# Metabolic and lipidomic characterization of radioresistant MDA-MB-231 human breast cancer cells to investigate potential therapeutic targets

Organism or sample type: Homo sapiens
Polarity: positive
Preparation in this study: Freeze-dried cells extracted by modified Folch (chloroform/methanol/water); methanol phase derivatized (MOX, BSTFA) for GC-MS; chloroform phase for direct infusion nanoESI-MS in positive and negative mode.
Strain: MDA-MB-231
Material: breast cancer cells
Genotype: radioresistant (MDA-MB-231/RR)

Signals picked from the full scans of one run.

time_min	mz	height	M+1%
0.47	507.6	5.3e4	-
0.47	1010.4	5.3e4	-
0.48	803.8	6.8e4	-
0.48	720.4	5.5e4	51
0.48	789.3	4.7e4	-
0.48	784.7	3.7e4	-
0.48	800.4	4.8e4	-
0.48	800.7	7.3e4	-
0.48	1013.2	6.5e4	-
0.48	585.1	3.7e4	-
0.48	1011.3	1.5e5	-
0.48	818.9	7.2e4	-
0.48	788.4	7.0e4	-
0.48	507.6	6.2e4	-
0.48	820.4	3.8e4	-
0.49	720.3	3.8e4	-
0.49	785.1	4.3e4	-
0.49	1013.6	6.1e4	-
0.49	804.4	5.7e4	-
0.50	895.4	3.6e4	-
0.50	787.8	8.4e4	-
0.50	1011.6	1.2e5	-
0.50	761.5	5.9e4	-
0.51	578.7	3.6e4	-
0.51	820.0	4.5e4	-
0.51	759.9	4.4e4	-
0.51	507.6	6.4e4	-
0.51	804.8	4.6e4	41
0.51	1012.3	1.1e5	-
0.51	803.3	8.4e4	-
0.51	761.8	4.9e4	-
0.52	1010.6	7.0e4	-
0.52	819.3	6.0e4	-
0.52	818.5	4.8e4	-
0.52	803.9	6.6e4	-
0.52	800.4	5.2e4	-
0.52	787.0	1.4e5	-
0.52	801.0	7.7e4	-
0.52	1012.9	5.7e4	-
0.52	610.7	3.9e4	-
0.53	1013.2	6.9e4	-
0.53	732.7	4.3e4	-
0.53	787.6	8.4e4	-
0.53	788.0	8.0e4	-
0.53	800.9	6.6e4	-
0.54	819.1	6.7e4	-
0.54	720.4	3.9e4	-
0.54	761.0	6.2e4	-
0.54	801.9	5.6e4	-
0.54	785.1	3.9e4	-
0.54	760.6	9.9e4	-
0.54	732.5	5.0e4	-
0.55	787.1	1.2e5	-
0.55	803.8	6.9e4	-
0.55	802.4	7.1e4	-
0.55	761.4	5.6e4	-
0.55	789.0	4.8e4	-
0.55	801.7	4.6e4	-
0.55	1009.2	4.4e4	-
0.55	608.6	3.8e4	58
0.55	758.6	4.3e4	-
0.56	507.6	6.1e4	-
0.56	1011.2	1.4e5	-
0.56	532.2	3.7e4	-
0.57	1010.7	7.2e4	-
0.57	895.6	4.2e4	-
0.57	758.8	3.7e4	-
0.57	610.9	4.5e4	56
0.57	507.6	7.0e4	-
0.57	818.4	4.1e4	-
0.58	785.9	4.2e4	-
0.59	803.3	1.0e5	-
0.59	788.4	7.3e4	-
0.59	760.1	5.3e4	-
0.59	594.7	4.6e4	-
0.60	720.4	3.8e4	-
0.60	818.5	5.1e4	-
0.61	761.5	6.2e4	-
0.61	563.1	4.2e4	-
0.61	595.1	3.9e4	-
0.61	789.0	5.8e4	-
0.61	803.2	9.8e4	-
0.61	732.6	5.5e4	-
0.62	1011.3	1.6e5	-
0.62	787.4	1.2e5	47
0.62	804.6	4.5e4	-
0.62	563.1	4.1e4	-
0.63	760.5	1.1e5	-
0.63	804.4	5.7e4	-
0.63	818.7	6.4e4	-
0.64	801.3	5.9e4	-
0.64	1011.4	1.5e5	-
0.64	804.0	6.3e4	55
0.64	760.5	1.1e5	-
0.64	819.4	5.2e4	-
0.64	801.9	5.6e4	-
0.65	820.0	4.0e4	-
0.65	578.4	4.1e4	-
0.65	595.2	3.7e4	-
0.65	578.8	3.6e4	-
0.65	1012.6	1.2e5	-
0.65	801.2	8.2e4	-
0.65	786.2	5.9e4	-
0.65	820.1	4.4e4	-
0.66	761.6	5.8e4	-
0.66	1010.4	5.1e4	-
0.66	786.5	9.9e4	-
0.66	758.5	3.9e4	-
0.66	1009.3	4.0e4	-
0.66	610.8	3.6e4	-
0.66	801.7	6.5e4	-
0.66	800.3	4.2e4	-
0.67	803.6	5.8e4	-
0.67	563.2	4.2e4	-
0.67	594.8	3.9e4	-
0.67	788.8	5.0e4	-
0.68	732.5	6.2e4	-
0.68	720.4	4.5e4	-
0.68	786.7	1.3e5	-
0.68	760.7	8.7e4	-
0.68	800.6	7.0e4	-
0.68	1013.4	6.1e4	51
0.68	800.4	5.2e4	-
0.68	720.1	4.0e4	-
0.69	759.9	4.4e4	-
0.69	578.8	4.2e4	-
0.69	1010.4	5.0e4	-
0.69	768.5	3.7e4	-
0.70	800.9	7.3e4	-
0.71	761.5	6.0e4	-
0.71	507.6	5.7e4	51
0.71	819.8	4.6e4	-
0.71	1011.7	1.4e5	-
0.71	801.8	6.4e4	-
0.71	585.1	3.9e4	-
0.71	610.9	4.4e4	-
0.72	761.2	5.4e4	-
0.72	802.7	9.5e4	-
0.72	506.6	1.5e5	35
0.72	789.4	4.2e4	-
0.72	803.0	1.0e5	61
0.73	785.8	4.5e4	-
0.73	784.7	3.7e4	-
0.73	801.7	6.6e4	-
0.73	1009.3	5.2e4	-
0.74	1010.7	7.1e4	-
0.74	1012.3	1.1e5	-
0.74	760.7	8.6e4	-
0.74	732.7	4.9e4	-
0.74	785.9	4.9e4	-
0.75	787.7	9.5e4	-
0.75	819.1	7.0e4	-
0.75	819.0	6.3e4	-
0.75	507.6	6.4e4	-
0.75	732.5	5.6e4	-
0.75	787.0	1.3e5	-
0.75	800.9	8.0e4	-
0.75	746.8	3.9e4	63
0.76	1013.6	4.4e4	-
0.76	758.6	4.4e4	-
0.76	563.2	4.3e4	-
0.76	1009.6	4.0e4	-
0.76	746.5	3.8e4	-
0.76	1010.3	4.4e4	-
0.76	817.0	3.9e4	-
0.76	761.2	4.1e4	-
0.76	818.6	5.4e4	-
0.77	1011.7	1.3e5	-
0.77	788.5	7.8e4	-
0.77	1012.3	1.1e5	-
0.77	1009.3	4.5e4	-
0.77	759.8	3.8e4	-
0.77	732.5	5.2e4	-
0.77	801.5	5.0e4	-
0.78	787.3	1.2e5	-
0.78	800.8	7.2e4	-
0.78	788.7	5.8e4	-
0.78	818.3	4.6e4	-
0.79	895.5	3.9e4	-
0.79	760.6	9.8e4	-
0.79	803.7	6.6e4	-
0.79	585.1	3.6e4	-
0.80	1014.5	3.9e4	-
0.80	1010.7	8.7e4	-
0.80	761.7	5.5e4	55
0.81	801.1	7.2e4	-
0.81	1010.4	5.3e4	-
0.81	820.1	4.3e4	-
0.81	758.6	3.8e4	-
0.81	608.7	3.8e4	-
0.81	593.0	3.7e4	-
0.81	788.0	7.8e4	-
0.81	802.0	7.1e4	-
0.81	895.8	4.0e4	-
0.81	720.4	5.1e4	-
0.82	506.6	1.5e5	-
0.82	1011.8	1.2e5	-
0.82	786.8	1.2e5	-
0.82	759.9	4.1e4	-
0.82	818.9	6.5e4	69
0.82	720.4	4.5e4	-
0.82	802.9	9.4e4	-
0.83	802.3	7.0e4	-
0.83	1010.2	3.7e4	-
0.83	788.9	5.2e4	-
0.84	507.6	6.1e4	-
0.84	1013.5	5.8e4	-
0.84	800.4	5.3e4	-
0.84	1011.4	1.5e5	-
0.84	761.3	5.3e4	70
0.84	787.1	1.3e5	-
0.84	786.2	7.3e4	-
0.85	762.3	4.0e4	-
0.85	578.8	3.8e4	-
0.85	803.6	7.3e4	-
0.85	758.7	4.5e4	-
0.85	594.9	4.3e4	-
0.85	563.3	3.6e4	-
0.86	1011.1	1.2e5	-
0.86	819.2	6.2e4	-
0.86	585.2	3.6e4	-
0.87	1013.3	6.0e4	-
0.87	785.7	3.8e4	-
0.87	507.6	6.3e4	47
0.87	732.6	5.2e4	-
0.87	595.0	4.6e4	-
0.87	610.9	3.9e4	-
0.88	760.7	9.3e4	-
0.88	801.8	6.2e4	-
0.88	563.2	4.5e4	-
0.88	789.1	5.1e4	-
0.88	786.7	1.2e5	-
0.88	1012.3	1.1e5	-
0.88	895.8	4.3e4	-
0.88	720.4	3.9e4	58
0.89	760.1	4.7e4	-
0.89	1010.6	8.4e4	-
0.89	578.8	4.2e4	-
0.89	760.5	1.1e5	-
0.89	720.5	4.8e4	-
0.89	758.9	4.2e4	-
0.90	507.6	6.5e4	-
0.90	1013.2	6.9e4	41
0.90	804.1	6.2e4	-
0.90	818.6	5.0e4	-
0.90	803.3	8.8e4	60
0.91	787.2	1.2e5	-
0.91	761.6	6.2e4	47
0.91	800.6	6.0e4	-
0.91	594.6	4.1e4	-
0.91	788.3	6.7e4	-
0.91	800.3	5.5e4	-
0.91	611.0	4.0e4	64
0.91	786.3	7.8e4	-
0.91	801.0	6.9e4	-
0.91	507.6	6.2e4	-
0.92	746.5	3.7e4	-
0.92	785.7	3.7e4	-
0.93	802.8	9.5e4	-
0.93	760.6	9.6e4	-
0.93	1009.6	4.4e4	-
0.93	788.7	5.7e4	-
0.93	758.5	4.1e4	78
0.93	1011.4	1.5e5	65
0.93	507.6	6.5e4	-
0.93	804.2	6.5e4	55
0.93	611.3	3.6e4	49
0.94	801.2	8.0e4	-
0.94	787.5	1.2e5	-
0.94	1013.5	5.5e4	-
0.94	786.0	4.4e4	-
0.94	803.1	9.0e4	56
0.94	720.5	3.8e4	-
0.95	789.0	5.4e4	44
0.95	818.3	4.3e4	-
0.95	820.4	4.0e4	-
0.95	817.3	3.7e4	-
0.95	1010.4	4.5e4	-
0.95	819.5	4.3e4	-
0.95	595.1	4.0e4	-
0.95	789.5	4.1e4	-
0.95	761.7	5.5e4	56
0.95	1009.5	3.8e4	-
0.96	1011.7	1.3e5	-
0.96	787.9	9.2e4	-
0.96	788.2	7.7e4	-
0.96	817.3	3.7e4	-
0.96	802.4	6.8e4	-
0.96	788.5	6.2e4	-
0.96	818.7	5.6e4	73
0.96	785.2	3.9e4	-
0.97	1009.5	4.3e4	-
0.97	1010.7	6.2e4	-
0.97	563.2	4.2e4	-
0.97	595.2	3.8e4	-
0.97	760.7	9.2e4	-
0.97	732.6	4.9e4	-
0.97	758.2	4.2e4	-
0.97	896.1	4.2e4	37
0.97	733.7	3.8e4	-
0.97	820.2	3.6e4	41
0.97	720.6	4.4e4	-
0.97	788.4	7.0e4	62
0.98	786.1	6.8e4	-
0.98	802.1	5.9e4	-
0.98	819.3	5.5e4	-
0.98	819.4	4.3e4	-
0.98	506.7	1.3e5	-
0.98	1012.4	1.1e5	-
0.98	803.2	9.7e4	56
0.98	786.4	8.2e4	-
0.98	801.4	5.5e4	-
0.98	1009.7	3.8e4	-
1.10	1011.4	1.4e5	-
1.10	787.2	1.1e5	58
1.10	786.7	9.3e4	64
1.10	803.2	9.3e4	-
1.10	760.6	8.6e4	-
1.10	1012.1	7.3e4	-
1.10	786.4	6.9e4	-
1.10	800.7	6.7e4	63
1.10	801.0	6.6e4	75
1.10	1010.6	5.4e4	-
1.10	819.2	5.3e4	-
1.10	802.6	5.3e4	-
1.10	801.3	5.1e4	-
1.10	1009.7	4.6e4	-
1.10	817.2	4.5e4	21
1.10	819.8	4.4e4	-
1.10	818.7	4.3e4	-
1.10	732.6	4.1e4	49
1.10	507.7	3.9e4	-
1.10	822.8	3.8e4	-
1.10	817.9	3.8e4	-
1.10	578.9	3.6e4	-
1.15	786.7	8.2e4	-
1.15	787.2	8.2e4	-
1.15	760.5	7.9e4	-
1.15	1011.4	7.5e4	78
1.15	803.0	5.4e4	-
1.15	803.3	5.1e4	-
1.15	802.5	4.6e4	-
1.15	800.7	3.9e4	-
1.15	800.4	3.8e4	-
1.16	789.9	5.4e4	-
1.16	790.3	4.9e4	-
1.16	790.7	4.6e4	73
1.16	1014.5	6.7e4	55
1.18	1014.1	4.3e4	-
1.19	803.0	1.3e5	-
1.19	1011.3	1.3e5	-
1.19	788.1	8.4e4	-
1.19	818.7	6.6e4	-
1.19	507.6	6.5e4	-
1.19	800.9	6.3e4	-
1.19	802.0	6.1e4	-
1.19	585.1	5.2e4	-
1.19	758.5	5.0e4	-
1.19	761.4	4.7e4	-
1.19	610.9	4.4e4	33
1.19	610.3	4.2e4	-
1.19	507.8	3.9e4	-
1.19	578.2	3.9e4	-
1.19	832.4	3.9e4	-
1.19	594.7	3.8e4	-
1.19	1009.0	3.8e4	-
1.19	578.6	3.7e4	-
1.21	801.1	7.2e4	-
1.21	801.7	5.3e4	-
1.21	787.6	7.0e4	-
1.21	803.7	6.3e4	-
1.21	732.5	6.1e4	49
1.21	1009.4	5.1e4	62
1.21	785.5	3.7e4	-
1.22	1011.3	1.8e5	-
1.22	786.9	1.2e5	64
1.22	803.1	1.1e5	58
1.22	818.8	7.1e4	-
1.22	819.2	6.9e4	-
1.22	1010.5	5.2e4	-
1.22	611.1	4.2e4	57
1.22	825.1	3.9e4	-
1.22	578.5	3.6e4	-
1.24	800.6	5.3e4	-
1.24	786.1	4.9e4	-
1.24	802.5	6.2e4	-
1.24	506.6	1.5e5	-
1.24	758.8	3.8e4	76
1.25	1011.6	1.7e5	73
1.25	787.9	1.2e5	56
1.25	803.4	1.1e5	48
1.25	787.2	1.1e5	-
1.25	819.4	6.9e4	54
1.25	732.7	5.6e4	61
1.25	733.1	4.9e4	-
1.25	1009.7	4.1e4	-
1.25	1012.1	1.2e5	-
1.25	760.5	9.9e4	63
1.25	786.6	9.6e4	-
1.25	758.5	5.5e4	53
